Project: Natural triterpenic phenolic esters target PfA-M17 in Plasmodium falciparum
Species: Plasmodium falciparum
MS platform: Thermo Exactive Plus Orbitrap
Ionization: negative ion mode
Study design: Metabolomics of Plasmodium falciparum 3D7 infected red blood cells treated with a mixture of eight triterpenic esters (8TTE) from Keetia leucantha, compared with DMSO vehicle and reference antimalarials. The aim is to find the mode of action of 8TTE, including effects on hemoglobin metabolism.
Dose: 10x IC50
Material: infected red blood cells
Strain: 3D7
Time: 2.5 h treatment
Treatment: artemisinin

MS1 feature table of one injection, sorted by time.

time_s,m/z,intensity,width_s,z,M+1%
1305,427.316,4.3e5,12,1,25
1305,500.277,4.7e5,5,1,25
1306,382.295,5.6e5,6,1,23
1306,385.306,8.8e5,6,1,21
1307,469.399,6.8e5,6,1,26
1308,334.238,1.1e6,5,1,22
1308,521.394,1.0e6,6,1,32
1308,484.374,8.0e5,6,1,28
1308,384.253,8.1e5,5,1,26
1311,485.358,1.6e6,6,1,30
1311,406.343,8.8e5,9,1,27
1311,455.348,7.6e5,7,1,25
1311,434.289,5.2e5,7,-,-
1312,526.457,1.2e6,11,1,32
1313,468.331,5.3e5,7,1,28
1313,492.404,4.5e5,7,1,30
1314,317.211,7.4e5,24,1,21
1314,498.353,5.3e5,6,1,27
1314,415.353,2.0e6,11,1,24
1314,428.384,5.3e5,3,-,-
1314,509.392,4.2e5,6,1,17
1315,488.410,3.1e6,6,-,-
1315,855.784,3.0e6,4,1,54
1315,769.499,2.4e6,29,1,46
1315,455.384,1.7e6,23,1,27
1315,533.412,1.7e6,6,1,27
1315,765.680,1.0e6,5,1,44
1315,532.416,8.5e5,6,-,-
1315,793.499,7.8e5,37,1,54
1315,503.422,6.2e5,5,1,28
1315,720.488,5.0e5,34,-,-
1315,463.365,4.9e5,6,1,24
1316,806.494,5.9e5,91,1,49
1316,373.306,4.3e5,6,1,19
1316,783.691,1.0e6,5,1,46
1316,337.285,6.2e5,6,1,22
1317,413.337,4.2e5,13,-,-
1317,391.272,2.6e6,6,1,21
1317,483.379,1.1e6,6,1,27
1317,443.347,4.3e5,7,1,26
1318,411.322,3.1e6,6,1,25
1318,400.305,2.7e6,6,1,24
1318,747.516,1.1e6,45,1,44
1318,449.337,1.2e6,5,1,29
1318,354.264,9.0e5,6,1,21
1318,455.420,4.5e5,5,1,26
1318,405.288,3.8e5,5,1,19
1319,429.331,5.4e5,7,1,24
1320,370.259,6.7e5,5,1,21
1321,447.334,1.0e6,7,1,26
1321,466.363,8.1e5,6,1,27
1321,497.394,6.1e5,6,1,29
1321,395.290,4.4e5,8,1,24
1321,444.343,4.1e5,6,1,22
1322,471.379,2.2e6,7,1,29
1322,339.300,6.6e5,7,1,23
1324,482.395,4.5e5,7,1,29
1324,469.400,3.7e5,6,1,27
1325,386.269,4.2e5,5,1,28
1325,457.400,7.3e5,7,1,28
1325,568.504,7.0e5,13,1,33
1325,318.243,4.3e5,5,1,20
1326,395.363,7.7e5,8,1,26
1327,387.322,9.0e5,9,1,27
1328,311.295,5.9e5,11,1,23
1329,357.311,6.4e5,11,1,22
1331,469.436,6.5e5,5,1,33
1332,326.269,7.1e5,6,1,22
1334,337.285,9.6e5,6,1,22
1335,526.457,1.7e6,7,1,33
1335,554.488,4.0e5,6,-,-
1336,457.400,9.8e5,7,1,28
1337,269.248,4.4e5,8,1,19
1338,448.306,2.7e6,5,1,28
1338,388.285,4.2e5,6,1,30
1339,441.368,1.2e6,8,1,26
1339,417.324,6.0e5,6,1,23
1339,381.348,5.5e5,6,1,27
1340,345.275,3.7e6,6,1,23
1340,372.253,7.6e5,6,1,24
1341,447.334,1.8e6,6,1,27
1341,400.305,1.6e6,6,1,24
1342,396.347,1.5e6,14,1,27
1342,469.399,5.9e5,6,1,30
1343,492.404,7.8e5,14,1,34
1344,401.337,4.7e5,7,1,25
1345,469.363,2.0e6,6,1,28
1345,466.364,6.0e5,6,1,30
1345,445.319,5.3e5,6,1,25
1345,283.238,4.4e5,8,1,19
